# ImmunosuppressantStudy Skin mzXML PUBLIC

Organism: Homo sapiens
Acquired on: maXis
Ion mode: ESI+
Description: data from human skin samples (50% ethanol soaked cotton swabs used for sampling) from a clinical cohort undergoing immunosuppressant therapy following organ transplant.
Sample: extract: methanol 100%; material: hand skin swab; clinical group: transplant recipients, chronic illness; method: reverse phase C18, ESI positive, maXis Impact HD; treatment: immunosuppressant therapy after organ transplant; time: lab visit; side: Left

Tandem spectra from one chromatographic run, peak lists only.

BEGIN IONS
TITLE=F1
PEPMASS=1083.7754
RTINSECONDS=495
1083.7732 999
173.1559 102
1079.8181 60
279.1479 53
311.1666 52
117.0887 51
902.9001 51
116.1158 48
1080.5529 48
1081.8302 48
173.1243 47
314.2751 47
283.1314 45
101.0950 43
460.8528 43
465.3176 43
335.0860 41
770.6635 41
END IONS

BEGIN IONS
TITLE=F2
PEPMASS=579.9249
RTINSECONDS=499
173.1532 999
117.0913 786
115.1119 417
429.2858 410
487.3202 334
231.1924 314
371.2372 311
175.1322 273
389.2514 235
115.0746 233
174.1557 228
233.1750 225
369.2663 205
563.3752 202
311.2190 197
578.4025 187
427.2999 177
157.1206 175
END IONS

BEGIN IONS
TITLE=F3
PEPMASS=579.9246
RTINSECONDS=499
173.1532 999
117.0905 476
115.1108 322
231.1951 233
429.2824 230
387.2676 214
427.3013 210
371.2386 198
369.2621 184
233.1753 156
175.1299 154
485.3404 133
174.1557 132
311.2209 125
578.4190 125
313.2008 122
505.3384 118
487.3253 110
END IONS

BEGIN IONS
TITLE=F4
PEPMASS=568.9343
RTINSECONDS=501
173.1539 999
117.0910 950
115.1116 424
233.1743 412
175.1316 370
429.2799 354
371.2361 284
310.3117 270
543.3929 268
231.1953 259
445.3164 254
430.2830 182
561.4008 175
545.3616 165
427.3000 154
282.2824 151
311.2195 142
255.1590 137
END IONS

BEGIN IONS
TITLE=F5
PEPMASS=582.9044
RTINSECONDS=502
582.9049 999
173.1535 48
115.1121 32
429.2823 31
311.2175 26
371.2417 24
231.1958 22
369.2643 22
445.3125 21
563.3785 16
117.0893 15
487.3210 15
447.2988 14
485.3401 14
430.2853 14
543.3920 14
427.3045 13
387.2708 12
END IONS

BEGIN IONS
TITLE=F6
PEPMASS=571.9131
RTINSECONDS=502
173.1535 999
371.2415 483
117.0910 481
115.1124 380
369.2599 278
429.2804 276
485.3391 267
231.1951 260
233.1735 217
255.1543 191
291.2144 191
311.2209 182
99.0792 168
118.0936 163
387.2703 163
545.3648 152
561.4001 145
445.3174 143
END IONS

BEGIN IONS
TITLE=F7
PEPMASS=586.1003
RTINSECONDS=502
582.9053 999
583.4061 936
583.9045 274
582.4026 251
584.4103 119
333.1648 46
275.1581 30
149.0939 29
167.1068 28
582.9921 27
331.1531 26
582.5427 25
155.0672 22
582.8135 21
153.0884 20
293.1759 20
584.2515 20
155.1069 19
END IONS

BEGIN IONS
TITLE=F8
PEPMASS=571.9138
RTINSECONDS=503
173.1534 999
117.0908 573
115.1121 406
429.2799 395
369.2603 375
311.2193 342
387.2715 210
371.2400 203
118.0948 196
175.1328 179
503.3524 165
318.1744 161
485.3546 157
543.3824 148
559.3850 146
231.1928 139
488.3490 139
561.4020 139
END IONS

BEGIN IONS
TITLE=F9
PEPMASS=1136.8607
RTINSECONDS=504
173.1535 999
1136.8605 466
115.1120 389
231.1954 219
233.1741 185
117.0909 135
159.1394 101
175.1289 87
291.2195 69
115.0751 64
174.1546 54
232.1973 51
347.2826 50
407.3390 50
289.2332 49
617.4402 37
131.1050 36
1119.8315 35
END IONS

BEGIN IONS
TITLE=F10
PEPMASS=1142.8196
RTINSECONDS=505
1142.8268 999
479.3677 113
173.1546 104
115.1158 85
633.4233 73
765.4317 65
199.1450 64
1138.8923 62
483.3855 61
262.1466 58
203.1443 56
116.0729 53
423.3391 53
1139.7853 52
619.4509 50
631.4435 49
118.0920 47
131.0822 47
END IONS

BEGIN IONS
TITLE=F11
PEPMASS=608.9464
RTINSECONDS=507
173.1538 999
117.0928 482
283.2668 385
233.1773 377
281.2449 309
371.2417 302
118.0920 253
389.2524 253
606.4384 226
201.1256 211
262.2558 211
429.2866 207
291.2184 204
601.4271 204
485.3495 200
175.1330 196
487.3277 196
231.1962 185
END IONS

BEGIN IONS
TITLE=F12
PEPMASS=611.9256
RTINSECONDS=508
611.9254 999
173.1527 53
369.2615 36
371.2405 35
115.1136 34
487.3235 31
231.1935 29
609.5145 25
311.2210 24
427.3014 24
445.3156 23
503.3503 23
564.3792 22
387.2648 22
273.1666 20
429.2806 19
233.1743 18
447.3140 18
END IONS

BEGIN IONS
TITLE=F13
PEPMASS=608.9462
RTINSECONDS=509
173.1534 999
117.0909 448
115.1120 370
231.1954 302
429.2807 272
233.1747 200
175.1327 163
445.3107 157
311.2208 133
371.2379 131
369.2633 116
427.3038 109
601.4213 108
387.2738 107
561.3894 95
563.3691 92
109.0985 87
487.3260 82
END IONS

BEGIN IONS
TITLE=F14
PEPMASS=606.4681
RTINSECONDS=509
173.1533 999
117.0913 427
115.1115 313
175.1342 192
233.1731 192
231.1953 183
369.2587 152
311.2206 146
429.2812 139
371.2409 125
291.2168 105
99.0827 104
174.1559 92
601.4334 92
349.2502 88
487.3265 85
545.3696 78
175.1650 65
END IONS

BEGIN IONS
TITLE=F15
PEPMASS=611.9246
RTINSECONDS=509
611.9255 999
173.1540 65
115.1113 27
429.2809 20
487.3211 20
311.2211 18
371.2465 18
117.0910 16
503.3580 16
427.3032 16
447.2945 15
174.1546 14
231.1954 13
369.2606 13
505.3362 12
255.1540 12
563.3791 11
387.2696 11
END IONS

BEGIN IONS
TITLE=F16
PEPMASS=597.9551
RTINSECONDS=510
173.1540 999
117.0906 858
115.1120 386
175.1331 257
427.3068 230
371.2400 228
231.1953 214
115.0744 170
174.1590 152
233.1756 152
99.0815 148
369.2624 147
487.3255 138
485.3455 136
289.2372 125
311.2224 114
423.3642 110
445.3156 109
END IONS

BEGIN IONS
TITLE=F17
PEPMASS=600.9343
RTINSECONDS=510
173.1530 999
115.1131 441
371.2414 360
485.3457 253
369.2612 250
117.0909 240
429.2810 238
311.2159 228
233.1720 205
387.2693 178
255.1568 176
427.3011 164
231.1953 163
445.3145 159
314.2020 122
312.2247 121
503.3537 119
115.0758 109
END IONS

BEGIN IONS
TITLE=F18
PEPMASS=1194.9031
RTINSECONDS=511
173.1535 999
1194.8997 544
231.1945 386
115.1111 287
175.1327 165
289.2354 150
117.0905 145
347.2795 93
116.1155 92
233.1729 91
291.2176 88
159.1376 68
174.1576 68
232.1975 58
405.3075 54
87.0441 38
157.1220 38
97.1037 38
END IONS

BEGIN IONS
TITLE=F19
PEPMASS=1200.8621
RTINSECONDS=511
1200.8619 999
1196.9067 56
173.1527 55
1197.9086 39
174.1573 36
115.1109 36
231.1953 24
1198.9103 18
1195.9031 18
1196.7728 13
117.0909 13
531.3877 12
175.1328 12
315.1909 11
1197.8032 11
121.1037 10
269.0721 10
313.2176 10
END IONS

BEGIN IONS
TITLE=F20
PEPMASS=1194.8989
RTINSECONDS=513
173.1529 999
1194.8983 476
115.1115 403
231.1936 363
117.0896 197
174.1553 138
233.1736 126
175.1316 124
157.1217 110
289.2358 78
405.3147 61
347.2828 60
232.2000 53
159.1353 45
234.1810 42
290.2432 39
99.0791 36
1191.8191 32
END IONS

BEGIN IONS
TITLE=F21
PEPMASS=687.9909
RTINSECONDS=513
157.1218 999
685.4373 758
215.1623 701
686.4414 539
175.1287 425
99.0801 418
430.2791 411
469.3070 397
403.2522 390
429.2840 376
251.0895 369
253.1468 369
431.2199 369
115.0742 347
653.4586 347
383.2188 340
545.3649 340
165.1322 305
END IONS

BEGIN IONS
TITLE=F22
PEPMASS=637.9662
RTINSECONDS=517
173.1534 999
115.1110 679
231.1936 517
117.0902 482
429.2794 414
309.2764 338
175.1322 299
369.2614 299
233.1772 296
635.4550 268
255.1541 249
427.3019 228
477.3503 210
387.2710 207
445.3044 207
289.2370 194
430.2814 184
601.4276 184
END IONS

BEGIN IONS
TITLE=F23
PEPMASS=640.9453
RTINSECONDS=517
640.9450 999
173.1532 95
429.2832 55
311.2173 54
371.2426 44
447.2906 39
428.3045 34
487.3218 32
115.1109 31
563.3778 31
231.1945 29
430.2798 29
561.3972 25
174.1581 25
388.2757 25
485.3438 23
153.0872 23
637.4499 22
END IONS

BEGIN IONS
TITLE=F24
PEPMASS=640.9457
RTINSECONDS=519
640.9458 999
173.1531 83
369.2602 31
371.2396 28
115.1115 27
427.3001 24
311.2207 24
445.3148 21
231.1935 20
117.0911 18
487.3232 17
313.1993 15
387.2678 15
485.3412 15
174.1559 14
429.2822 14
563.3784 13
505.3366 12
END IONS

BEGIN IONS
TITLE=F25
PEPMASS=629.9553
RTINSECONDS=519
173.1532 999
115.1113 648
117.0915 478
429.2856 460
387.2724 367
231.1942 324
427.2994 271
371.2402 270
233.1747 259
369.2632 255
175.1336 245
445.3128 224
487.3274 217
313.1949 199
311.2194 189
174.1559 178
503.3545 178
601.4295 171
END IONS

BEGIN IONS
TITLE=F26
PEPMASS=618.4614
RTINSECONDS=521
333.1671 999
540.0091 405
477.9911 271
117.0889 263
558.0302 263
411.3657 241
334.1687 233
175.1322 228
413.9769 220
179.0700 211
335.1891 207
616.4237 202
277.1847 194
475.9920 194
615.4255 190
559.5076 177
403.2832 168
515.3787 168
END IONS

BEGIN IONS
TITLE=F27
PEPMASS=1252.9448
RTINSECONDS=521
173.1529 999
1252.9443 492
231.1946 310
115.1118 263
174.1573 156
117.0910 152
175.1319 141
233.1735 133
289.2360 91
232.1931 60
291.2174 60
101.0951 51
97.1045 50
159.1373 48
175.1592 47
157.1186 45
234.1779 45
347.2793 45
END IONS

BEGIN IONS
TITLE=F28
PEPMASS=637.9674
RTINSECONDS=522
173.1534 999
117.0908 389
115.1121 347
231.1941 236
429.2808 172
233.1745 171
175.1331 168
369.2598 152
371.2396 146
311.2192 137
487.3222 127
174.1559 100
427.3011 92
387.2697 90
445.3136 89
485.3438 78
313.1982 76
447.2930 73
END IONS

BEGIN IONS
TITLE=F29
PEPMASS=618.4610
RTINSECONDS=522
333.1714 999
540.0042 652
335.1835 403
361.2318 387
363.2129 379
559.5131 379
615.4224 371
558.0093 363
269.2430 354
457.9876 354
131.0843 338
495.7759 330
275.1659 322
410.3420 322
117.0927 306
361.2036 306
455.9854 306
334.1731 298
END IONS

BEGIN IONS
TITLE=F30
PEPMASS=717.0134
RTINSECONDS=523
715.4739 999
157.1229 975
115.0747 617
117.0928 617
361.2375 520
313.1648 504
233.1741 487
175.1312 479
371.2435 455
99.0797 414
227.1232 398
543.3574 398
561.4131 398
701.4822 390
585.3993 382
680.4725 382
621.4153 366
640.9435 366
END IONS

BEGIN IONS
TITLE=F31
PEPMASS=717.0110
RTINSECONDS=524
715.4881 999
157.1222 918
429.2851 648
215.1642 630
713.5057 549
137.0958 495
417.3358 477
561.4111 459
322.1909 441
397.2235 441
461.2375 441
389.2402 432
361.2304 405
585.4048 405
115.0709 378
603.4171 360
173.1164 351
243.1325 351
END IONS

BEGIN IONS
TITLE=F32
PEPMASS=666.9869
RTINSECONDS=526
173.1533 999
115.1116 590
117.0904 503
231.1947 384
233.1738 298
445.3088 232
429.2815 224
371.2379 214
369.2599 194
311.2204 188
174.1580 170
175.1331 153
487.3233 151
387.2692 144
214.1504 116
561.3932 114
503.3548 111
485.3451 108
END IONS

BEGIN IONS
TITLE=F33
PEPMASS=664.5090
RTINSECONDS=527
173.1539 999
117.0905 495
115.1112 327
231.1949 252
233.1730 243
175.1324 202
429.2826 163
661.4595 154
371.2397 119
369.2588 115
661.7789 102
387.2708 94
662.4655 94
174.1534 91
563.3746 89
445.3109 88
291.2178 79
289.2356 69
END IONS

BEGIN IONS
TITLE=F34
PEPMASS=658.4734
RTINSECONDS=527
173.1521 999
117.0903 413
115.1115 365
233.1737 315
174.1556 233
157.1244 193
429.2828 178
369.2562 172
445.3134 168
487.3255 166
561.3920 162
175.1319 151
601.4145 149
371.2412 143
619.4542 141
427.3040 139
403.2466 132
399.2176 128
END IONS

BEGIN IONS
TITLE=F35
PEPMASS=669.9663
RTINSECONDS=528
669.9673 999
173.1538 85
115.1120 34
429.2816 26
231.1956 26
371.2401 25
311.2181 24
427.3015 19
117.0908 14
621.4164 14
503.3562 12
370.2604 12
487.3238 11
445.3108 11
369.2593 11
387.2715 10
289.2364 10
214.1528 10
END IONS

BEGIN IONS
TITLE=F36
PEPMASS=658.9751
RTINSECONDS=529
173.1535 999
115.1113 690
371.2377 437
117.0915 355
429.2822 280
311.2186 272
387.2738 257
174.1569 250
231.1929 248
233.1735 211
487.3230 185
445.3152 176
485.3446 176
369.2631 175
601.4252 158
544.3948 118
312.2203 114
602.4216 111
END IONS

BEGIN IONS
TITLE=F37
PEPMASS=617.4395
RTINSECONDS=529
617.4370 999
333.1671 588
615.5800 165
615.4235 163
336.1856 147
334.1710 105
331.1522 103
185.1054 101
335.1771 85
183.0951 78
195.0907 78
307.1895 78
142.0575 72
148.0825 71
347.0418 71
477.9821 71
597.4863 71
425.3570 69
END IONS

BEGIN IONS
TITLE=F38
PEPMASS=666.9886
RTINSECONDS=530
173.1532 999
115.1118 421
231.1945 316
117.0912 310
371.2412 166
233.1738 165
429.2812 142
369.2625 140
175.1331 126
174.1557 122
445.3136 122
311.2185 99
487.3260 92
621.4217 91
289.2374 87
185.1339 87
427.3054 87
214.1539 84
END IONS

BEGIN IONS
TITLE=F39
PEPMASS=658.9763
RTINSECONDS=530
173.1530 999
115.1114 533
117.0906 426
429.2853 330
371.2377 301
369.2627 250
231.1949 224
233.1761 212
174.1560 164
503.3550 151
387.2698 150
445.3127 144
313.1954 139
427.3017 137
175.1325 127
311.2161 125
485.3442 112
543.3856 110
END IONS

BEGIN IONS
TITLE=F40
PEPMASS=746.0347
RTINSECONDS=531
157.1215 999
215.1635 544
669.4734 511
115.0747 488
487.3077 436
117.0909 366
175.1310 361
216.1704 352
371.2368 310
283.2664 286
233.1767 281
249.1907 281
313.1953 272
429.2849 272
744.5344 267
389.2437 244
406.3124 244
273.2083 235
END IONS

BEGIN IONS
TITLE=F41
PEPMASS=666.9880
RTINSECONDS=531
173.1533 999
115.1114 469
231.1948 350
117.0913 271
371.2405 148
233.1741 145
429.2800 131
311.2170 127
175.1325 125
369.2609 115
427.3044 106
487.3256 97
387.2721 94
174.1559 87
485.3438 83
445.3118 81
185.1326 70
503.3553 67
END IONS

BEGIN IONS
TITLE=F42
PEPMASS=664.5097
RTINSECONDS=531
173.1536 999
115.1117 357
117.0907 340
231.1944 311
233.1743 203
175.1315 134
371.2389 129
369.2624 109
429.2816 105
291.2151 99
311.2204 80
487.3221 75
485.3440 73
427.3029 70
174.1579 69
445.3149 64
289.2363 62
621.4176 60
END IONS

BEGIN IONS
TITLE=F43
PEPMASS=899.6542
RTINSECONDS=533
173.1524 999
231.1929 433
115.1130 423
175.1318 337
117.0907 316
291.2172 287
233.1753 271
899.6485 219
897.6599 172
146.1186 164
485.3376 162
347.2780 141
255.1542 138
429.2840 138
124.0846 136
174.1579 136
235.1286 136
445.3143 128
END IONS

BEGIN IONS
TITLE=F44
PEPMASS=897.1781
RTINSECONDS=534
173.1532 999
231.1935 415
117.0909 410
289.2364 240
233.1704 229
115.1114 209
659.4680 201
661.4704 194
348.2857 186
291.2206 184
249.2082 181
109.1045 176
214.1524 173
175.1360 145
101.0967 143
347.2749 143
893.6188 125
308.2513 122
END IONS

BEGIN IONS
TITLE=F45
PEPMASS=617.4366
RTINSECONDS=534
617.4363 999
615.5801 649
317.1669 348
615.4208 165
223.0904 144
411.3617 144
165.0887 134
561.4160 134
393.3505 129
348.2256 124
331.1585 116
318.1772 113
151.1076 103
261.1880 100
335.1884 100
147.0227 98
361.2345 98
83.0819 90
END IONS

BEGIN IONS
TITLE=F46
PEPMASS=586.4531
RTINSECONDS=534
411.3623 999
412.3649 430
301.1373 136
413.3705 94
397.3455 90
319.1874 72
583.4431 69
157.1025 68
81.0694 64
305.1715 62
275.1268 61
448.2924 55
301.1036 52
333.2071 52
393.3460 50
201.1845 49
239.1800 48
313.1939 47
END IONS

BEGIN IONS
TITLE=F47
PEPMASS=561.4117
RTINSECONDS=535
561.4109 999
559.5146 205
559.3893 93
304.1974 50
282.2771 46
277.1381 42
515.2924 39
249.1125 37
159.1355 33
299.3093 32
559.4434 31
135.1162 29
151.1516 29
558.4549 29
235.1280 28
307.1996 28
327.3297 28
139.0707 26
END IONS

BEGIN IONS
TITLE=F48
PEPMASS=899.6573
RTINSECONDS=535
173.1538 999
115.1114 879
231.1951 642
117.0902 603
233.1732 444
175.1321 402
897.6402 243
185.1315 234
427.3013 224
487.3358 211
243.1757 208
214.1561 191
272.1931 188
149.0960 175
234.1795 175
387.2714 165
289.2349 162
445.3106 156
END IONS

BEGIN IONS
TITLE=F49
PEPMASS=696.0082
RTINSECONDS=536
173.1528 999
117.0901 402
115.1117 381
231.1947 380
174.1565 233
233.1741 209
371.2393 200
175.1324 195
369.2576 190
487.3244 185
387.2706 153
311.2155 136
347.2799 129
427.3060 126
429.2800 121
185.1335 108
485.3432 103
445.3110 95
END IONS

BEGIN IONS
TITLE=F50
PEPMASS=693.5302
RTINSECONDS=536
173.1526 999
117.0907 434
115.1112 393
231.1944 384
233.1749 275
175.1311 221
289.2372 170
174.1560 163
369.2590 161
387.2704 153
371.2401 150
291.2157 113
232.1979 111
445.3174 98
429.2827 96
679.4595 86
485.3447 85
427.3000 84
END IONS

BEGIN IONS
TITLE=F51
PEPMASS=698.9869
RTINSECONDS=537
698.9877 999
173.1526 96
231.1952 38
429.2801 34
115.1110 29
311.2202 27
369.2589 24
371.2383 22
117.0910 18
487.3214 17
387.2694 16
427.3001 16
503.3520 15
543.3826 14
289.2391 14
430.2828 13
233.1766 12
214.1556 12
END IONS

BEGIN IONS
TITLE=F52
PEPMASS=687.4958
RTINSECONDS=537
173.1539 999
685.5181 549
115.1116 493
231.1929 393
403.2442 361
117.0912 355
687.5048 288
175.1341 285
429.2767 247
233.1750 232
311.2174 210
401.2305 205
387.2744 198
313.1967 194
685.4448 190
445.3177 189
543.3813 185
487.3191 181
END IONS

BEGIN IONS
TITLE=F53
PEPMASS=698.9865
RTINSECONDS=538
698.9868 999
173.1531 98
115.1106 42
231.1947 33
371.2387 22
429.2797 21
369.2603 19
117.0905 18
487.3229 18
185.1319 16
445.3127 15
427.3013 15
214.1541 14
311.2186 14
174.1571 13
430.2830 12
289.2369 12
679.4583 12
END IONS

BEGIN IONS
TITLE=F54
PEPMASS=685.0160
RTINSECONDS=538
173.1530 999
117.0908 423
233.1741 418
115.1116 384
231.1955 314
401.2286 309
175.1322 287
311.2167 193
402.2337 188
174.1557 175
447.3013 160
371.2411 152
601.4228 149
429.2800 142
291.2166 135
289.2346 126
427.3002 126
543.3942 124
END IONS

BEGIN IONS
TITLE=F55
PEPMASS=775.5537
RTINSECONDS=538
157.1213 999
698.4896 503
371.2375 335
215.1597 293
115.0750 265
429.2783 262
773.5651 251
773.4720 234
771.5380 224
117.0922 220
123.1170 217
395.2128 206
123.0397 203
353.2323 192
309.2789 189
356.0732 171
233.0231 168
395.3593 168
END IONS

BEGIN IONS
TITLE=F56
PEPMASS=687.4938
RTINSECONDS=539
173.1535 999
115.1105 416
117.0903 359
231.1937 245
429.2729 202
371.2412 197
685.5117 190
233.1727 173
387.2672 145
369.2612 145
445.3099 139
174.1538 136
485.3435 128
685.4481 123
175.1333 108
401.2267 105
561.4006 101
232.1980 97
END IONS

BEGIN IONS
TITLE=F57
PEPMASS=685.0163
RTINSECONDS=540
173.1531 999
117.0899 785
115.1108 518
401.2286 392
233.1735 372
231.1933 331
311.2191 261
371.2411 253
487.3191 232
429.2776 227
175.1318 211
369.2628 161
543.3890 145
115.0733 134
402.2349 127
174.1553 126
159.1391 119
387.2690 117
END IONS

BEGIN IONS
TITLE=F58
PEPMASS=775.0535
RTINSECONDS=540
157.1217 999
215.1627 560
115.0753 524
99.0824 455
772.5226 387
117.0915 379
698.4734 338
158.1211 318
371.2433 274
411.3529 222
469.3125 218
372.2424 214
527.3523 205
273.2090 201
255.1176 193
264.1798 193
771.5369 193
775.0526 193
END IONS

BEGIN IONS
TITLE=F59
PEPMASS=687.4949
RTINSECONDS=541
173.1530 999
117.0904 356
115.1113 314
231.1937 209
429.2767 192
685.4990 182
427.3042 171
401.2290 169
311.2228 167
487.3256 165
371.2383 165
233.1739 149
175.1314 148
685.4462 145
543.3813 140
369.2577 140
255.1563 135
445.3150 131
END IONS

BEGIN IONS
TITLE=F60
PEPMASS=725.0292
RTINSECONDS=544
173.1538 999
231.1942 460
115.1114 413
117.0908 366
233.1748 261
175.1327 183
429.2786 168
427.3029 158
371.2434 154
139.0731 130
369.2618 117
659.4830 114
174.1557 106
311.2209 103
487.3212 103
234.1741 102
411.3648 101
679.4553 99
END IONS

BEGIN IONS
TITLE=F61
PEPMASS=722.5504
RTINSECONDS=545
173.1538 999
115.1120 521
231.1952 437
117.0912 334
233.1743 330
283.2630 210
175.1313 190
720.4763 186
371.2375 154
387.2768 152
118.0956 149
601.4293 145
679.4571 144
347.2778 142
369.2599 142
427.3016 142
167.1062 141
429.2798 137
END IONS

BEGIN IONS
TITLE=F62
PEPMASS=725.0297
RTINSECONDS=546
173.1532 999
231.1955 458
115.1112 368
117.0905 365
233.1741 202
429.2799 194
175.1314 146
387.2718 136
369.2606 135
485.3450 124
174.1567 119
214.1538 116
371.2401 116
185.1356 100
157.1229 96
290.2396 89
289.2358 85
543.3851 85
END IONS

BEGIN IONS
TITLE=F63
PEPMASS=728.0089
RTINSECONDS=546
728.0092 999
173.1527 143
115.1113 69
231.1950 47
429.2821 34
369.2606 31
371.2401 24
117.0904 23
174.1565 21
427.3015 20
185.1339 19
445.3092 19
485.3445 18
289.2363 17
214.1554 16
677.4839 15
387.2711 15
487.3301 15
END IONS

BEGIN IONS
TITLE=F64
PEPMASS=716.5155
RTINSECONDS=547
173.1533 999
231.1947 467
117.0905 429
115.1108 361
429.2838 267
545.3615 247
369.2631 231
503.3594 231
543.3845 209
283.2628 183
716.5114 183
233.1763 177
174.1594 155
175.1329 132
485.3427 130
714.5255 130
427.2997 118
447.3059 118
END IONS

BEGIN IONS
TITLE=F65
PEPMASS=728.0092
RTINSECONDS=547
728.0093 999
173.1534 107
115.1120 47
231.1951 29
369.2622 27
371.2408 24
174.1571 22
185.1337 21
311.2200 18
214.1557 18
117.0904 17
429.2825 16
289.2371 15
445.3132 15
313.1987 14
387.2706 14
487.3248 13
427.2986 12
END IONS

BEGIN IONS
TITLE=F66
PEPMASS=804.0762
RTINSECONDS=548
157.1219 999
215.1636 652
801.5405 547
801.5831 362
175.1313 354
371.2392 350
802.5552 350
727.5086 317
115.0759 313
99.0784 287
117.0898 275
233.1723 264
429.2774 256
307.2646 234
158.1235 215
769.6758 211
517.2730 204
738.5259 196
END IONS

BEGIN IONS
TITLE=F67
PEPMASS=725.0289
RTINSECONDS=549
173.1532 999
115.1114 405
231.1944 359
117.0904 246
429.2813 152
233.1738 146
371.2391 126
175.1326 110
214.1546 97
174.1562 96
311.2183 95
185.1343 90
387.2715 90
289.2373 84
369.2617 80
427.3024 70
487.3235 68
232.1976 64
END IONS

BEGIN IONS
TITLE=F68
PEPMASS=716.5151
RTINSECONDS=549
173.1533 999
115.1120 365
117.0917 351
231.1931 320
174.1570 220
233.1734 201
429.2819 194
175.1310 167
371.2375 162
311.2187 161
503.3522 141
369.2606 132
487.3170 132
289.2365 116
485.3496 112
427.2981 111
545.3599 89
713.5215 87
END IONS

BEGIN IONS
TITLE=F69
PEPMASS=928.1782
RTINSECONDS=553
173.1532 999
233.1745 424
175.1321 415
117.0915 288
214.1542 283
255.2301 271
115.1120 269
447.2946 196
311.2166 189
926.6584 177
445.3063 165
388.2890 160
679.4528 160
186.1223 155
487.3285 155
157.1226 153
176.1369 148
255.1585 146
END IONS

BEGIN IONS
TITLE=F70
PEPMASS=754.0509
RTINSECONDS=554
173.1539 999
117.0910 399
231.1946 278
174.1572 274
175.1328 274
233.1750 261
227.2000 242
115.1130 224
228.2060 216
429.2864 209
232.1987 201
369.2567 188
371.2498 170
751.6030 170
186.1367 158
311.2189 145
473.2503 138
563.3735 138
END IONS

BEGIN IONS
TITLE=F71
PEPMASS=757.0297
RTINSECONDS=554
757.0308 999
173.1550 173
115.1123 99
231.1965 84
411.3596 74
387.2754 57
503.3626 51
214.1507 49
174.1571 49
185.1376 46
311.2268 43
233.1712 42
427.3072 41
313.2027 40
371.2389 40
485.3482 37
125.1009 36
733.5002 36
END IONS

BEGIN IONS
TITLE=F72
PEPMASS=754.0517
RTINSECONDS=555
173.1534 999
233.1743 335
231.1945 328
117.0910 311
115.1108 304
371.2382 175
175.1336 152
427.3007 118
429.2864 117
387.2729 114
751.6088 112
369.2606 111
214.1563 110
227.1983 100
487.3244 99
543.3802 85
174.1579 83
485.3440 83
END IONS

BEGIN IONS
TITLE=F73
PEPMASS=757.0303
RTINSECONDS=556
757.0311 999
173.1532 151
115.1122 70
117.0908 40
231.1954 37
369.2622 37
311.2213 35
543.3851 32
214.1555 32
313.1988 31
445.3130 29
371.2415 28
174.1570 27
347.2860 27
387.2732 26
429.2808 26
289.2367 25
503.3564 24
END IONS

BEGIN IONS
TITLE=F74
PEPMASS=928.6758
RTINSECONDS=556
173.1536 999
117.0913 378
233.1731 307
175.1332 237
115.1123 221
174.1590 216
487.3031 191
371.2408 169
330.2337 166
926.6740 161
203.1285 154
207.1049 146
313.1917 141
925.7290 133
482.3627 128
494.0533 126
545.3670 121
189.1438 118
END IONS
